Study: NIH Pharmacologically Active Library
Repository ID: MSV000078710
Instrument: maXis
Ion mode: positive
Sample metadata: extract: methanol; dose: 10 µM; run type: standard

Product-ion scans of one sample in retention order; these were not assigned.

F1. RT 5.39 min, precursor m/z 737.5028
m_z = np.array([240.1614, 283.6854, 324.1686, 343.2250, 370.8496, 421.7725, 437.2033, 438.1931, 453.1542, 558.3852, 603.6008, 603.9677, 606.7245, 643.0952, 646.3447, 703.2285, 704.3426, 737.4999])
y = np.array([74, 67, 65, 64, 76, 72, 97, 74, 64, 76, 71, 60, 60, 78, 74, 71, 67, 999])

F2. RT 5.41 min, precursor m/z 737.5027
m_z = np.array([125.0378, 222.1602, 224.1344, 258.9505, 278.9221, 282.1422, 299.9215, 323.9609, 368.8174, 385.2447, 386.7853, 437.1950, 438.2036, 547.2250, 709.6136, 735.4470, 735.5172, 737.4988])
y = np.array([91, 76, 87, 118, 89, 95, 74, 70, 99, 74, 76, 194, 78, 110, 95, 89, 93, 999])

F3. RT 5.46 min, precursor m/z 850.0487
m_z = np.array([132.9944, 149.1183, 172.0499, 203.1856, 329.9492, 337.1027, 338.1036, 339.9439, 432.9512, 543.9681, 640.1260, 655.9670, 676.0173, 697.2142, 807.8472, 807.9954, 808.0864, 810.0062])
y = np.array([182, 206, 190, 198, 248, 186, 215, 223, 173, 202, 198, 244, 206, 186, 206, 999, 210, 268])

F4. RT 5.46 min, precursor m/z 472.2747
m_z = np.array([60.0433, 120.0582, 121.0595, 122.0953, 132.0573, 146.0717, 159.0210, 160.9695, 181.0645, 203.1260, 205.1308, 224.9067, 283.9336, 323.1482, 338.9062, 371.1871, 383.1653, 401.2281])
y = np.array([269, 999, 206, 219, 250, 194, 325, 300, 325, 244, 231, 262, 287, 431, 225, 256, 281, 293])

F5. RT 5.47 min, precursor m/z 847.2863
m_z = np.array([161.0377, 230.9189, 234.9681, 291.9340, 298.0768, 307.1127, 315.1943, 319.9327, 337.1073, 411.9309, 437.1895, 569.2120, 583.9523, 628.6915, 675.9844, 693.9335, 808.0085, 809.0125])
y = np.array([181, 184, 154, 161, 151, 154, 164, 205, 171, 171, 302, 171, 171, 174, 188, 161, 999, 245])

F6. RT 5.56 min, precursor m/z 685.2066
m_z = np.array([107.9664, 139.8797, 160.2002, 176.0070, 267.2174, 278.9052, 298.0401, 307.7826, 329.2299, 339.0795, 341.2550, 345.1855, 354.0953, 355.1020, 356.0891, 357.0945, 467.2050, 499.9688])
y = np.array([211, 271, 311, 221, 271, 201, 738, 246, 201, 281, 256, 206, 999, 407, 517, 221, 206, 226])

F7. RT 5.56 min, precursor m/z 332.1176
m_z = np.array([78.0145, 99.0013, 114.0109, 123.0449, 127.9318, 133.1022, 141.0200, 154.0204, 156.0140, 167.0816, 204.0744, 205.0337, 212.0824, 213.0827, 241.2699, 260.0371, 276.0561, 330.1587])
y = np.array([297, 291, 321, 505, 315, 339, 339, 999, 404, 291, 303, 416, 327, 518, 345, 303, 345, 309])

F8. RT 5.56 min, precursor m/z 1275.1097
m_z = np.array([76.9022, 107.9705, 316.0568, 330.3685, 351.0229, 353.8625, 354.0952, 355.1072, 356.0917, 357.2439, 730.4999, 753.2838, 786.3818, 850.0583, 943.9888, 945.0588, 947.4526, 990.9216])
y = np.array([184, 140, 151, 162, 225, 155, 999, 229, 328, 203, 147, 140, 140, 162, 560, 162, 147, 217])

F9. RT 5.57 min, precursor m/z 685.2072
m_z = np.array([107.0810, 166.8065, 175.9959, 340.0979, 344.9527, 346.8664, 349.2130, 353.8514, 354.1017, 355.1089, 356.0949, 366.8589, 394.9695, 413.2688, 508.8416, 554.3994, 569.8577, 651.3737])
y = np.array([333, 481, 398, 361, 324, 342, 398, 342, 999, 453, 453, 342, 389, 314, 407, 416, 324, 379])

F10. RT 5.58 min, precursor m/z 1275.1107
m_z = np.array([159.9836, 166.1645, 250.1799, 308.1983, 353.2788, 354.0962, 355.1050, 366.0931, 391.2523, 410.8690, 641.4356, 752.6996, 758.0055, 776.9836, 823.0498, 829.7611, 943.9721, 944.5879])
y = np.array([273, 338, 338, 316, 259, 999, 352, 316, 259, 273, 323, 259, 259, 266, 280, 266, 388, 345])

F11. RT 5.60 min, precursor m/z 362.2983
m_z = np.array([102.0927, 103.0945, 108.0906, 123.1161, 162.0805, 179.0429, 195.1250, 202.1030, 206.9191, 242.0188, 251.8387, 261.1104, 283.2671, 284.2154, 284.2691, 300.2974, 302.1906, 318.1586])
y = np.array([999, 295, 270, 289, 283, 276, 245, 339, 220, 289, 264, 415, 654, 251, 320, 302, 226, 741])

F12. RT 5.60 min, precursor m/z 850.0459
m_z = np.array([187.0016, 250.1706, 282.8983, 319.0540, 347.1707, 383.3875, 435.1656, 437.2148, 458.6880, 471.9538, 505.0464, 537.3762, 543.9384, 675.9742, 705.9020, 808.0056, 808.0980, 810.0060])
y = np.array([173, 159, 136, 146, 193, 139, 136, 133, 133, 169, 136, 159, 163, 229, 139, 999, 136, 166])

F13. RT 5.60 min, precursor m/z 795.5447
m_z = np.array([203.0665, 234.9132, 279.1116, 296.9852, 313.1941, 322.9086, 362.9243, 385.8426, 437.1815, 469.9325, 500.9933, 509.0620, 523.6014, 558.8841, 600.6562, 685.9457, 733.7747, 795.5381])
y = np.array([187, 241, 182, 202, 231, 182, 207, 182, 271, 177, 192, 212, 187, 226, 251, 192, 182, 999])

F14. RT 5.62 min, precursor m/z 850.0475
m_z = np.array([132.0322, 157.0246, 207.0570, 245.0067, 247.9313, 385.2449, 411.9393, 422.8076, 437.1890, 524.9779, 528.9208, 538.7892, 555.6191, 693.9830, 730.4633, 807.8082, 807.9999, 809.0159])
y = np.array([264, 238, 218, 284, 233, 218, 254, 228, 340, 259, 228, 228, 228, 259, 223, 274, 999, 259])

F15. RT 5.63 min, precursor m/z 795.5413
m_z = np.array([251.0530, 311.1161, 315.9511, 338.8720, 431.0941, 465.4993, 467.1755, 467.3777, 485.9222, 508.1371, 547.8727, 550.7508, 610.9977, 633.7925, 640.7309, 700.2504, 719.5097, 795.5381])
y = np.array([212, 177, 207, 212, 182, 237, 202, 247, 217, 217, 252, 182, 192, 172, 197, 166, 197, 999])

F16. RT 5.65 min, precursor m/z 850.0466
m_z = np.array([222.9977, 258.9666, 270.9952, 272.8660, 304.9160, 345.9778, 395.1124, 472.9750, 563.9521, 583.9585, 625.9702, 675.9677, 689.7983, 753.8749, 760.6388, 808.0154, 808.9833, 809.0200])
y = np.array([120, 122, 137, 181, 127, 117, 125, 137, 115, 115, 132, 171, 112, 120, 115, 999, 154, 178])

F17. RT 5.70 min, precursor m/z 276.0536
m_z = np.array([88.1099, 95.0493, 116.0109, 123.0429, 124.0449, 124.9488, 154.0175, 156.0127, 165.0690, 166.0184, 166.0594, 167.0899, 179.9602, 198.0663, 212.0688, 222.1306, 230.0427, 248.1067])
y = np.array([206, 272, 279, 612, 303, 369, 999, 375, 285, 212, 303, 303, 272, 230, 303, 260, 254, 248])

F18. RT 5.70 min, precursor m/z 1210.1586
m_z = np.array([107.9644, 133.0770, 138.8437, 177.0273, 190.9661, 233.0875, 233.1216, 234.0416, 243.1409, 253.2430, 286.1817, 287.1945, 289.1537, 290.1575, 747.8264, 844.5148, 1019.9836, 1204.6692])
y = np.array([143, 149, 136, 256, 133, 217, 169, 172, 152, 240, 149, 143, 999, 204, 152, 178, 136, 140])

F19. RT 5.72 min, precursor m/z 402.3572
m_z = np.array([82.0364, 121.9701, 122.0888, 134.0593, 163.1460, 177.0989, 183.0169, 216.9436, 254.9182, 256.1112, 258.0226, 275.8528, 283.2132, 283.2607, 294.9959, 320.1786, 333.1385, 363.1103])
y = np.array([290, 301, 265, 245, 214, 224, 214, 229, 260, 219, 224, 194, 235, 999, 265, 219, 229, 235])

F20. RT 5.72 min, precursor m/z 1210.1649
m_z = np.array([233.1018, 248.0818, 287.1557, 287.1928, 289.1567, 291.1696, 292.1859, 293.1597, 317.3713, 323.2021, 519.6969, 527.1508, 537.1873, 562.2867, 661.5989, 670.0984, 846.6219, 954.4999])
y = np.array([292, 360, 326, 306, 999, 387, 272, 258, 265, 299, 258, 279, 299, 279, 333, 272, 285, 265])

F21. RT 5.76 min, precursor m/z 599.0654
m_z = np.array([71.9375, 84.8983, 97.0387, 136.9692, 145.0688, 145.1519, 154.0752, 155.0493, 156.0556, 158.9763, 160.9724, 161.9432, 162.9653, 183.0784, 308.8382, 417.0080, 597.0623, 599.0609])
y = np.array([166, 171, 161, 134, 158, 142, 169, 862, 185, 464, 999, 140, 245, 380, 137, 150, 232, 388])

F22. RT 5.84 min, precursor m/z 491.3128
m_z = np.array([51.9753, 106.0005, 116.9862, 148.9313, 164.1542, 180.1204, 200.1952, 257.1500, 258.1570, 273.1586, 274.1496, 275.1551, 281.1678, 296.1592, 311.1194, 323.9717, 380.2347, 412.8485])
y = np.array([191, 180, 170, 166, 177, 162, 177, 999, 299, 198, 173, 285, 159, 170, 191, 180, 198, 191])

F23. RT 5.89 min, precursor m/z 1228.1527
m_z = np.array([181.0806, 207.9798, 246.1075, 265.9535, 301.8514, 307.1424, 307.1887, 308.1502, 309.1612, 325.1511, 361.1861, 377.2588, 457.1632, 532.7861, 549.7700, 606.7542, 944.0021, 944.9948])
y = np.array([57, 55, 56, 52, 58, 999, 54, 203, 67, 50, 58, 57, 56, 66, 61, 65, 123, 79])

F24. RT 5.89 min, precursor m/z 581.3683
m_z = np.array([139.0712, 182.9683, 186.0855, 239.0894, 250.1832, 297.2528, 298.3622, 298.8402, 309.1531, 347.1670, 409.7888, 422.8279, 432.8809, 469.1260, 485.0055, 509.2675, 526.1457, 581.3674])
y = np.array([309, 323, 330, 404, 316, 309, 367, 419, 375, 309, 330, 323, 360, 419, 316, 330, 375, 999])

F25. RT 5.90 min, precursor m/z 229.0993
m_z = np.array([97.8620, 118.0585, 146.0982, 153.0717, 155.8421, 160.9418, 171.1023, 172.0969, 178.9124, 183.0867, 184.1034, 227.1509])
y = np.array([87, 124, 350, 314, 36, 306, 999, 233, 117, 270, 321, 233])

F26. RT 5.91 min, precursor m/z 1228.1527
m_z = np.array([133.8611, 173.9793, 293.1459, 294.2442, 297.6784, 301.1360, 307.1418, 308.2578, 408.7057, 475.3887, 488.3379, 682.0157, 818.4716, 833.0499, 866.7711, 924.1957, 936.2208, 958.2477])
y = np.array([163, 148, 155, 163, 163, 171, 999, 198, 148, 194, 183, 171, 159, 163, 198, 171, 152, 171])

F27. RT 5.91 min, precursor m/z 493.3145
m_z = np.array([145.0464, 147.0090, 147.9903, 156.0757, 171.0671, 214.1267, 220.1476, 225.1247, 243.1316, 277.1665, 287.2668, 322.1329, 324.6562, 340.0760, 361.1142, 420.6942, 463.8258, 493.3099])
y = np.array([190, 254, 160, 148, 163, 144, 167, 182, 156, 144, 175, 182, 179, 144, 144, 175, 152, 999])

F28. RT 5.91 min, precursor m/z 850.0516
m_z = np.array([158.9633, 176.0065, 215.8514, 231.0399, 268.0055, 359.9389, 371.9429, 421.1270, 483.8533, 485.9702, 543.9476, 631.2192, 637.0732, 675.9687, 719.0341, 808.0013, 808.9932, 812.9465])
y = np.array([135, 190, 220, 129, 207, 135, 166, 152, 156, 132, 146, 169, 132, 220, 146, 999, 345, 129])

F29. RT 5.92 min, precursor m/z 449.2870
m_z = np.array([107.0667, 109.0965, 118.9208, 127.0532, 170.0897, 171.0775, 189.9388, 230.1211, 243.1098, 263.1791, 310.1476, 317.1513, 337.1680, 365.1495, 367.1565, 367.2595, 368.3397, 449.2881])
y = np.array([167, 234, 182, 167, 205, 291, 191, 191, 182, 158, 249, 139, 196, 253, 153, 215, 163, 999])

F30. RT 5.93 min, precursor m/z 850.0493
m_z = np.array([119.0206, 163.9706, 185.7788, 236.9583, 248.9161, 258.3262, 299.9214, 319.9504, 440.9723, 470.9554, 607.9557, 643.1054, 657.0857, 675.9766, 676.0876, 742.8436, 808.0026, 809.0042])
y = np.array([282, 228, 282, 287, 228, 198, 223, 237, 203, 203, 203, 232, 218, 386, 193, 213, 999, 321])

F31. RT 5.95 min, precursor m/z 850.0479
m_z = np.array([187.1023, 214.0014, 267.9957, 275.0201, 305.8723, 334.3490, 359.9351, 388.0937, 433.9581, 574.0561, 640.8715, 655.9536, 675.9617, 708.8026, 789.9360, 807.9973, 808.1356, 808.9999])
y = np.array([223, 218, 277, 257, 232, 218, 218, 277, 232, 257, 232, 232, 391, 247, 232, 999, 218, 302])

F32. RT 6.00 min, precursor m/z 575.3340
m_z = np.array([98.0313, 161.0957, 162.0241, 186.0473, 206.1266, 248.0657, 259.0783, 276.9542, 281.1700, 299.1629, 307.1578, 317.1710, 337.1605, 367.1219, 425.9846, 436.1164, 457.1883, 459.1011])
y = np.array([163, 170, 166, 170, 163, 166, 201, 163, 166, 999, 166, 227, 163, 170, 170, 178, 185, 166])

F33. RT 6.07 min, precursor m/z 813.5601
m_z = np.array([196.9671, 210.8976, 315.1838, 355.1708, 364.2337, 386.9303, 391.2015, 391.2842, 420.7474, 426.8729, 478.4227, 493.0997, 501.8937, 512.8322, 518.9167, 552.3305, 785.9307, 813.5673])
y = np.array([564, 709, 596, 790, 709, 564, 725, 628, 564, 612, 612, 758, 644, 628, 709, 628, 596, 999])

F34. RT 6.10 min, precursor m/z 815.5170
m_z = np.array([133.0862, 319.9435, 335.1211, 386.2259, 423.7124, 440.8304, 510.7159, 551.3299, 604.6873, 615.2653, 617.9291, 637.0181, 666.9694, 669.5573, 709.0095, 717.7220, 813.5508, 815.5078])
y = np.array([206, 161, 145, 169, 268, 173, 157, 173, 194, 227, 165, 153, 165, 173, 153, 149, 256, 999])

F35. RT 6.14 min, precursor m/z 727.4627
m_z = np.array([155.0529, 159.0888, 186.0882, 216.9698, 273.1223, 277.9224, 302.1315, 315.1569, 334.9024, 395.1715, 423.7819, 451.3729, 471.1931, 513.2872, 578.6431, 641.3401, 641.3754, 727.4568])
y = np.array([91, 85, 85, 73, 73, 73, 86, 76, 78, 75, 80, 93, 83, 78, 83, 91, 115, 999])

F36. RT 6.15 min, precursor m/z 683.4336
m_z = np.array([145.0512, 156.0807, 186.0855, 188.9882, 227.1179, 232.0787, 283.0456, 288.1513, 297.0709, 298.0665, 316.1950, 371.1487, 383.1614, 407.2584, 473.8841, 553.5892, 597.3262, 683.4346])
y = np.array([44, 43, 43, 45, 45, 48, 46, 44, 46, 47, 57, 42, 45, 42, 45, 46, 121, 999])

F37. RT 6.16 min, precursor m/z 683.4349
m_z = np.array([243.1236, 266.1028, 271.1599, 284.1583, 303.1494, 314.1668, 341.3213, 347.1631, 350.1994, 366.8095, 391.2052, 571.2079, 581.2264, 597.3194, 629.2155, 680.1066, 680.4883, 683.4329])
y = np.array([51, 50, 57, 52, 79, 53, 51, 57, 60, 52, 51, 57, 53, 55, 55, 50, 84, 999])

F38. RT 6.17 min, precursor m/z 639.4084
m_z = np.array([227.1208, 253.0705, 271.0736, 271.1064, 273.1157, 295.1666, 301.1407, 301.7095, 304.1378, 320.1071, 375.1788, 375.2076, 406.6882, 510.4188, 527.3971, 553.3059, 554.2928, 639.4041])
y = np.array([52, 48, 52, 70, 56, 56, 96, 55, 48, 48, 61, 53, 54, 51, 57, 61, 150, 999])

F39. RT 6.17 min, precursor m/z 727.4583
m_z = np.array([97.1132, 116.0559, 158.9607, 184.8873, 209.8928, 272.0051, 324.8498, 383.2003, 390.8667, 414.7673, 428.9229, 449.3708, 467.0288, 489.4203, 503.5132, 543.9799, 640.7908, 727.4607])
y = np.array([271, 260, 215, 243, 215, 293, 237, 322, 203, 293, 220, 215, 209, 260, 271, 237, 231, 999])

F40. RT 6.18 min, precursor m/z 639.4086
m_z = np.array([141.0536, 152.0320, 155.0667, 156.9572, 199.0940, 215.0904, 227.0970, 246.0951, 314.9118, 327.0563, 341.2260, 360.2185, 422.8484, 441.2944, 546.3037, 553.3009, 554.2901, 639.4095])
y = np.array([64, 63, 56, 53, 69, 57, 58, 55, 67, 55, 67, 55, 67, 73, 68, 81, 56, 999])

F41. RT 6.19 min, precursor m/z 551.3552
m_z = np.array([115.9626, 171.0683, 175.9855, 199.0991, 216.1059, 217.0725, 240.9147, 241.8857, 268.2207, 278.2146, 288.1176, 341.0201, 384.9362, 414.1801, 465.2446, 474.3220, 541.9675, 551.3507])
y = np.array([153, 131, 129, 110, 107, 127, 116, 116, 110, 110, 107, 110, 110, 140, 245, 118, 110, 999])

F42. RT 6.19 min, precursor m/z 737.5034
m_z = np.array([234.9529, 318.8515, 339.0896, 349.2320, 376.0807, 379.0121, 403.2440, 405.1527, 406.1508, 407.8935, 462.2029, 477.5481, 485.7729, 497.9731, 637.4703, 693.0952, 707.3676, 737.5013])
y = np.array([100, 95, 95, 102, 93, 102, 100, 107, 102, 112, 98, 118, 88, 98, 95, 91, 112, 999])

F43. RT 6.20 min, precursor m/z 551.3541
m_z = np.array([84.8782, 111.0396, 115.9667, 119.9574, 139.0784, 155.0679, 168.9419, 171.0644, 199.0932, 215.0890, 218.0737, 219.0859, 226.9231, 256.9592, 303.1503, 465.2501, 541.9352, 551.3527])
y = np.array([83, 65, 67, 63, 63, 62, 62, 62, 61, 61, 61, 61, 63, 71, 61, 152, 69, 999])

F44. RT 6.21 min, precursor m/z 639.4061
m_z = np.array([95.9674, 183.0869, 184.0684, 184.1036, 186.0775, 215.0861, 271.1591, 287.1253, 301.1551, 306.8584, 309.1428, 311.8748, 426.1783, 524.4218, 548.0125, 619.5532, 637.4202, 639.4049])
y = np.array([142, 118, 130, 127, 109, 109, 109, 115, 142, 127, 166, 124, 124, 106, 206, 127, 130, 999])

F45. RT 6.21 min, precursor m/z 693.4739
m_z = np.array([205.9384, 294.8695, 295.0540, 301.1302, 301.2068, 397.8786, 413.2708, 419.1732, 441.2862, 442.8973, 446.7213, 500.9445, 525.2756, 544.7652, 555.0469, 602.7265, 672.8989, 693.4731])
y = np.array([66, 64, 71, 85, 59, 61, 70, 66, 63, 71, 70, 68, 70, 70, 68, 61, 83, 999])

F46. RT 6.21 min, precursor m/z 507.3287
m_z = np.array([142.0634, 155.0630, 159.0939, 172.0448, 178.9338, 188.0701, 190.8727, 202.9787, 212.8909, 336.8943, 350.8854, 381.1829, 385.1461, 432.8232, 435.2654, 460.1899, 504.7560, 505.3424])
y = np.array([563, 512, 474, 602, 640, 538, 589, 461, 474, 691, 500, 602, 614, 563, 551, 525, 538, 999])

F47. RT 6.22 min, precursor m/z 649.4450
m_z = np.array([133.0863, 135.0058, 250.1802, 285.7611, 291.2409, 301.1535, 304.3290, 370.8960, 422.1899, 476.8787, 500.9000, 502.8351, 576.0945, 603.4090, 604.0367, 607.9514, 646.3403, 649.4465])
y = np.array([66, 65, 122, 74, 60, 59, 56, 60, 52, 58, 53, 55, 58, 70, 70, 52, 84, 999])

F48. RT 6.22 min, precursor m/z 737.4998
m_z = np.array([175.0600, 184.9525, 305.9839, 353.6983, 370.1834, 407.9217, 411.1560, 419.8214, 421.1927, 437.9478, 477.2221, 513.1207, 558.2353, 630.7897, 641.4062, 689.3959, 734.4061, 737.4989])
y = np.array([223, 166, 246, 232, 208, 161, 185, 137, 175, 227, 204, 185, 161, 166, 147, 137, 151, 999])

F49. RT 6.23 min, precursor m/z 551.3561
m_z = np.array([117.9621, 127.0399, 155.0643, 156.0760, 160.9898, 199.0942, 214.1179, 215.0930, 223.2712, 269.8824, 287.1564, 327.9532, 410.3110, 425.2201, 456.8869, 467.2443, 498.5019, 551.3547])
y = np.array([119, 133, 63, 75, 65, 123, 71, 69, 65, 65, 124, 73, 70, 70, 66, 108, 65, 999])

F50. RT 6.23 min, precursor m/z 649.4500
m_z = np.array([133.0840, 173.0984, 229.0146, 233.1929, 299.0537, 308.9433, 311.2670, 346.2184, 346.9261, 355.1859, 365.1307, 373.1955, 402.4372, 415.8953, 417.1057, 482.2657, 509.2598, 649.4471])
y = np.array([63, 58, 59, 61, 52, 61, 62, 54, 82, 58, 54, 58, 52, 69, 63, 52, 52, 999])

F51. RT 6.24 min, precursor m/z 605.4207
m_z = np.array([133.0894, 204.9342, 241.2327, 300.1526, 313.2118, 315.1965, 333.0767, 365.1878, 373.8609, 435.2446, 437.2279, 446.6918, 481.5535, 529.1678, 534.4230, 562.8389, 603.3911, 605.4207])
y = np.array([73, 54, 60, 63, 62, 155, 54, 62, 63, 66, 60, 64, 56, 79, 60, 57, 54, 999])

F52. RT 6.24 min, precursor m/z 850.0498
m_z = np.array([139.9105, 155.0481, 161.0277, 258.9185, 451.9668, 480.0218, 491.2365, 550.7321, 566.9449, 598.6874, 623.7313, 649.4406, 672.6665, 685.7271, 758.5050, 785.4473, 808.0047, 809.0074])
y = np.array([180, 219, 184, 157, 215, 172, 192, 161, 215, 168, 176, 192, 168, 204, 168, 188, 999, 357])

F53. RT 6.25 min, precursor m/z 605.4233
m_z = np.array([108.0493, 176.9003, 203.1489, 250.0291, 251.1034, 263.1309, 315.1954, 316.2027, 317.3642, 437.2346, 437.2517, 461.1253, 477.1786, 483.7354, 510.1765, 514.8489, 552.5879, 605.4249])
y = np.array([60, 68, 50, 56, 77, 78, 271, 122, 52, 56, 52, 54, 69, 54, 54, 58, 68, 999])

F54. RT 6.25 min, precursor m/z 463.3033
m_z = np.array([98.0295, 140.0824, 150.0629, 151.1572, 171.9639, 215.0861, 219.1743, 225.0442, 315.8026, 341.3327, 377.2177, 396.9621, 401.6750, 419.1772, 420.1803, 451.1999, 457.2486, 463.3013])
y = np.array([163, 135, 146, 146, 224, 180, 152, 135, 149, 159, 159, 135, 152, 186, 159, 139, 132, 999])

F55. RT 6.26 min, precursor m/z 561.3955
m_z = np.array([185.8902, 207.1684, 211.1116, 251.9146, 269.1734, 315.1874, 333.2438, 340.8328, 355.1821, 385.1785, 393.2053, 398.1010, 425.4021, 433.2042, 456.8741, 463.4790, 472.7283, 561.3968])
y = np.array([53, 61, 67, 62, 54, 55, 66, 70, 70, 61, 96, 54, 65, 61, 70, 65, 53, 999])

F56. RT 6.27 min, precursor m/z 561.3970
m_z = np.array([114.9522, 126.0882, 177.1041, 205.9526, 234.0356, 238.1026, 261.0526, 277.2064, 391.1976, 393.2009, 429.7851, 446.3133, 452.5325, 475.7101, 476.3224, 498.2930, 539.3621, 561.3966])
y = np.array([57, 43, 53, 55, 49, 63, 46, 51, 51, 49, 46, 59, 55, 63, 49, 52, 65, 999])

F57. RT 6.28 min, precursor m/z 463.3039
m_z = np.array([123.0892, 133.1069, 145.0225, 203.1545, 217.1048, 230.2843, 287.1320, 300.0423, 304.8361, 337.1609, 352.9239, 359.2559, 374.3344, 377.1739, 377.2034, 385.2917, 460.3520, 463.3052])
y = np.array([225, 212, 217, 252, 168, 172, 212, 164, 177, 186, 168, 181, 168, 203, 203, 168, 177, 999])

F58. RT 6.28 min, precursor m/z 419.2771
m_z = np.array([108.8617, 117.1154, 122.0580, 142.0598, 149.0236, 155.0506, 175.0811, 176.9823, 182.1294, 185.0932, 201.1623, 202.9758, 241.1960, 256.8985, 256.9782, 284.2390, 307.1687, 419.2762])
y = np.array([144, 190, 159, 187, 167, 144, 229, 167, 237, 152, 159, 144, 152, 171, 198, 179, 144, 999])

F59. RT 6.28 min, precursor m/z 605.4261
m_z = np.array([112.9594, 212.1423, 226.9440, 227.1180, 242.9021, 243.1131, 273.0468, 284.2759, 287.1657, 335.0702, 349.8869, 420.8944, 426.7906, 484.5192, 526.1276, 540.3887, 563.4245, 605.4276])
y = np.array([288, 264, 208, 276, 227, 288, 221, 257, 245, 227, 264, 245, 288, 270, 245, 215, 215, 999])

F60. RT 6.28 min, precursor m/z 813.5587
m_z = np.array([142.0823, 174.9547, 243.2838, 286.7747, 307.1094, 308.9712, 322.9087, 413.2531, 455.1188, 471.3186, 493.2898, 588.7507, 607.1369, 613.8247, 636.3051, 657.7087, 780.1053, 813.5694])
y = np.array([479, 552, 468, 375, 624, 343, 385, 395, 427, 437, 427, 448, 437, 468, 354, 448, 343, 999])
